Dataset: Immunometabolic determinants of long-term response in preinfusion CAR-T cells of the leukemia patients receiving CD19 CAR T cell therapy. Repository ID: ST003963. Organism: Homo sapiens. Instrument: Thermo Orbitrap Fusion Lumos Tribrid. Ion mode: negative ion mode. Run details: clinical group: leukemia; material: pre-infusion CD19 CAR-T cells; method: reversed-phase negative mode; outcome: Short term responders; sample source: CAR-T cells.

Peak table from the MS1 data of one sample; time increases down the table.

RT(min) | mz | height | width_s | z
5.29 | 217.108 | 7.5e4 | 5 | -
5.29 | 129.976 | 6.1e4 | 55 | -
5.30 | 179.035 | 5.3e4 | 7 | -
5.32 | 202.058 | 1.6e5 | 6 | -
5.32 | 202.047 | 8.4e4 | 6 | -
5.33 | 180.974 | 5.6e4 | 55 | -
5.34 | 131.072 | 1.2e5 | 16 | -
5.34 | 231.088 | 5.0e4 | 4 | -
5.35 | 221.843 | 6.4e4 | 49 | -
5.36 | 185.028 | 1.9e5 | 5 | 1
5.36 | 202.476 | 6.2e4 | 7 | -
5.39 | 159.067 | 2.2e5 | 5 | 1
5.39 | 371.901 | 4.8e4 | 46 | -
5.41 | 130.993 | 1.3e5 | 36 | -
5.42 | 195.065 | 1.3e5 | 3 | -
5.42 | 202.473 | 8.0e4 | 4 | -
5.43 | 202.058 | 1.4e5 | 4 | -
5.43 | 201.681 | 5.7e4 | 5 | -
5.44 | 273.098 | 2.3e5 | 4 | 1
5.44 | 202.102 | 7.7e4 | 4 | -
5.46 | 434.160 | 9.3e4 | 3 | -
5.46 | 158.979 | 8.0e4 | 55 | -
5.46 | 347.135 | 4.9e4 | 3 | -
5.48 | 146.966 | 2.5e5 | 57 | -
5.48 | 229.108 | 4.7e4 | 8 | -
5.49 | 202.099 | 6.8e4 | 3 | -
5.49 | 253.075 | 4.8e4 | 4 | -
5.49 | 193.070 | 1.5e5 | 3 | -
5.49 | 239.093 | 4.7e4 | 3 | -
5.50 | 201.685 | 8.1e4 | 15 | -
5.50 | 145.087 | 7.4e4 | 7 | -
5.51 | 121.045 | 1.1e5 | 85 | -
5.52 | 135.045 | 5.5e4 | 18 | -
5.52 | 217.108 | 4.5e4 | 6 | -
5.54 | 207.012 | 1.1e5 | 4 | -
5.54 | 202.052 | 7.1e4 | 6 | -
5.55 | 202.090 | 3.0e5 | 6 | -
5.55 | 202.096 | 1.6e5 | 34 | -
5.55 | 202.058 | 1.6e5 | 10 | -
5.57 | 202.055 | 1.2e5 | 6 | -
5.57 | 219.846 | 1.0e5 | 48 | -
5.57 | 265.851 | 4.8e4 | 45 | -
5.58 | 194.989 | 9.4e4 | 52 | -
5.58 | 808.312 | 6.1e4 | 64 | -
5.58 | 229.875 | 4.7e4 | 50 | -
5.59 | 165.075 | 2.6e5 | 3 | 1
5.59 | 275.073 | 2.1e5 | 3 | 1
5.59 | 162.839 | 1.3e5 | 50 | -
5.59 | 160.842 | 1.2e5 | 52 | -
5.59 | 202.475 | 8.8e4 | 5 | -
5.59 | 255.822 | 8.7e4 | 56 | -
5.59 | 257.819 | 8.7e4 | 55 | -
5.59 | 292.063 | 7.0e4 | 3 | -
5.59 | 352.008 | 6.0e4 | 3 | -
5.59 | 187.861 | 5.5e4 | 47 | -
5.59 | 206.082 | 4.8e4 | 3 | -
5.59 | 148.049 | 4.6e4 | 3 | -
5.63 | 179.035 | 7.0e4 | 6 | -
5.64 | 261.134 | 1.8e5 | 3 | 1
5.67 | 200.131 | 1.1e5 | 3 | -
5.67 | 229.108 | 7.1e4 | 3 | -
5.68 | 313.081 | 5.4e4 | 3 | -
5.69 | 127.077 | 1.4e5 | 3 | 1
5.70 | 202.058 | 1.7e5 | 10 | -
5.70 | 201.685 | 9.6e4 | 3 | -
5.70 | 231.124 | 7.4e4 | 3 | -
5.72 | 207.066 | 6.8e4 | 3 | -
5.73 | 202.472 | 9.0e4 | 6 | 3
5.73 | 201.682 | 7.9e4 | 8 | -
5.75 | 293.103 | 6.6e4 | 3 | -
5.76 | 353.049 | 8.0e4 | 3 | 1
5.77 | 360.240 | 7.9e4 | 4 | -
5.78 | 202.074 | 4.5e4 | 13 | -
5.79 | 145.087 | 4.6e4 | 10 | -
5.82 | 202.109 | 5.6e4 | 3 | -
5.82 | 201.999 | 4.7e4 | 4 | -
5.83 | 173.082 | 2.0e5 | 5 | 1
5.83 | 199.099 | 1.2e5 | 6 | -
5.83 | 155.108 | 5.2e4 | 5 | -
5.83 | 153.031 | 5.2e4 | 12 | -
5.89 | 202.093 | 2.9e5 | 3 | -
5.89 | 228.994 | 2.0e5 | 25 | -
5.89 | 226.995 | 1.9e5 | 50 | -
5.89 | 209.079 | 1.9e5 | 3 | -
5.89 | 202.100 | 1.5e5 | 7 | -
5.89 | 125.097 | 1.2e5 | 3 | -
5.89 | 201.682 | 1.0e5 | 4 | -
5.89 | 168.990 | 9.8e4 | 36 | -
5.89 | 162.999 | 9.0e4 | 46 | -
5.90 | 202.105 | 7.3e4 | 4 | -
5.92 | 293.103 | 5.6e4 | 3 | 1
5.96 | 112.999 | 1.7e5 | 5 | -
5.97 | 202.058 | 2.2e5 | 3 | -
5.99 | 202.473 | 1.3e5 | 2 | -
5.99 | 229.108 | 5.9e4 | 4 | -
6.00 | 249.023 | 8.3e4 | 3 | -
6.01 | 201.684 | 1.5e5 | 2 | -
6.01 | 202.103 | 8.4e4 | 5 | -
6.01 | 243.064 | 7.7e4 | 3 | -
6.03 | 112.999 | 1.8e5 | 4 | -
6.03 | 165.031 | 5.2e4 | 10 | -
6.04 | 223.029 | 7.4e4 | 3 | -
6.04 | 202.055 | 5.0e4 | 4 | -
6.04 | 202.105 | 4.8e4 | 10 | -
6.05 | 202.050 | 6.1e4 | 16 | -
6.06 | 126.905 | 1.5e5 | 19 | -
6.07 | 227.093 | 2.0e5 | 4 | 1
6.08 | 214.145 | 7.8e4 | 4 | -
6.10 | 182.010 | 5.8e4 | 12 | -
6.12 | 126.905 | 1.8e5 | 4 | -
6.17 | 145.087 | 5.6e4 | 6 | -
6.19 | 111.020 | 1.1e5 | 30 | -
6.19 | 122.036 | 6.0e4 | 15 | -
6.23 | 106.041 | 1.0e5 | 14 | -
6.23 | 109.041 | 7.3e4 | 16 | -
6.23 | 134.036 | 4.9e4 | 22 | -
6.23 | 136.052 | 4.5e4 | 17 | -
6.24 | 249.032 | 7.3e4 | 5 | -
6.24 | 125.036 | 6.2e4 | 17 | -
6.25 | 126.905 | 2.1e5 | 13 | -
6.28 | 137.025 | 2.0e5 | 2 | 1
6.28 | 212.031 | 4.5e4 | 5 | -
6.29 | 223.028 | 1.6e5 | 3 | -
6.29 | 205.839 | 9.4e4 | 11 | -
6.29 | 255.027 | 7.9e4 | 34 | -
6.29 | 315.145 | 7.9e4 | 4 | -
6.29 | 174.999 | 6.2e4 | 19 | -
6.29 | 196.026 | 6.0e4 | 4 | -
6.29 | 202.038 | 5.5e4 | 5 | -
6.29 | 257.140 | 5.0e4 | 4 | -
6.31 | 259.001 | 3.4e5 | 27 | 1
6.31 | 207.931 | 1.6e5 | 15 | -
6.31 | 371.031 | 1.5e5 | 3 | -
6.31 | 206.988 | 1.3e5 | 11 | -
6.31 | 191.014 | 5.8e4 | 38 | -
6.31 | 147.007 | 4.9e4 | 10 | -
6.31 | 125.873 | 4.9e4 | 9 | -
6.31 | 202.109 | 4.8e4 | 5 | -
6.31 | 112.999 | 2.0e5 | 29 | -
6.31 | 145.931 | 1.8e5 | 15 | -
6.31 | 223.095 | 7.6e4 | 4 | -
6.31 | 217.866 | 6.9e4 | 16 | -
6.31 | 202.052 | 6.7e4 | 5 | -
6.36 | 202.061 | 2.8e5 | 10 | -
6.36 | 514.285 | 1.0e5 | 3 | 1
6.36 | 185.082 | 7.0e4 | 8 | -
6.37 | 202.055 | 1.9e5 | 3 | -
6.37 | 202.099 | 1.7e5 | 7 | -
6.37 | 215.869 | 9.9e4 | 11 | -
6.37 | 202.106 | 6.5e4 | 7 | -
6.38 | 201.686 | 1.4e5 | 10 | -
6.38 | 188.998 | 1.2e5 | 43 | -
6.38 | 196.986 | 7.5e4 | 19 | -
6.38 | 209.094 | 6.5e4 | 4 | -
6.38 | 297.153 | 6.1e4 | 15 | -
6.41 | 202.096 | 2.8e5 | 5 | -
6.41 | 202.475 | 2.1e5 | 5 | -
6.41 | 202.103 | 1.6e5 | 3 | -
6.41 | 202.112 | 7.6e4 | 3 | -
6.43 | 168.030 | 6.2e4 | 9 | -
6.43 | 159.103 | 5.8e4 | 6 | -
6.47 | 201.683 | 1.4e5 | 4 | -
6.47 | 257.005 | 1.1e5 | 35 | -
6.47 | 302.991 | 6.3e4 | 4 | -
6.48 | 146.966 | 3.4e5 | 15 | -
6.48 | 180.990 | 3.2e5 | 20 | 1
6.48 | 273.017 | 2.8e5 | 26 | 1
6.48 | 211.000 | 2.7e5 | 14 | 1
6.48 | 170.988 | 2.3e5 | 20 | -
6.48 | 244.986 | 2.1e5 | 17 | -
6.48 | 202.096 | 2.0e5 | 4 | -
6.48 | 250.995 | 2.0e5 | 28 | -
6.48 | 190.994 | 1.2e5 | 15 | -
6.48 | 162.839 | 1.2e5 | 30 | -
6.48 | 317.007 | 1.2e5 | 17 | -
6.48 | 121.045 | 1.1e5 | 30 | -
6.48 | 349.013 | 1.1e5 | 16 | -
6.48 | 381.020 | 1.1e5 | 4 | -
6.48 | 202.473 | 1.1e5 | 4 | -
6.48 | 117.929 | 9.8e4 | 6 | -
6.48 | 185.003 | 9.5e4 | 11 | -
6.48 | 154.993 | 9.5e4 | 35 | -
6.48 | 299.027 | 9.2e4 | 3 | -
6.48 | 207.836 | 9.0e4 | 15 | -
6.48 | 144.992 | 8.9e4 | 37 | -
6.48 | 219.846 | 8.5e4 | 4 | -
6.48 | 221.004 | 8.2e4 | 16 | -
6.48 | 269.005 | 8.2e4 | 17 | -
6.48 | 233.005 | 8.2e4 | 16 | -
6.48 | 146.988 | 8.1e4 | 6 | -
6.48 | 193.010 | 8.0e4 | 14 | -
6.48 | 158.979 | 8.0e4 | 14 | -
6.48 | 259.155 | 7.9e4 | 3 | -
6.48 | 255.822 | 7.8e4 | 15 | -
6.48 | 142.993 | 7.8e4 | 34 | -
6.48 | 225.898 | 7.7e4 | 15 | -
6.48 | 257.819 | 7.6e4 | 31 | -
6.48 | 173.003 | 7.5e4 | 16 | -
6.48 | 129.976 | 7.5e4 | 15 | -
6.48 | 363.029 | 6.5e4 | 32 | -
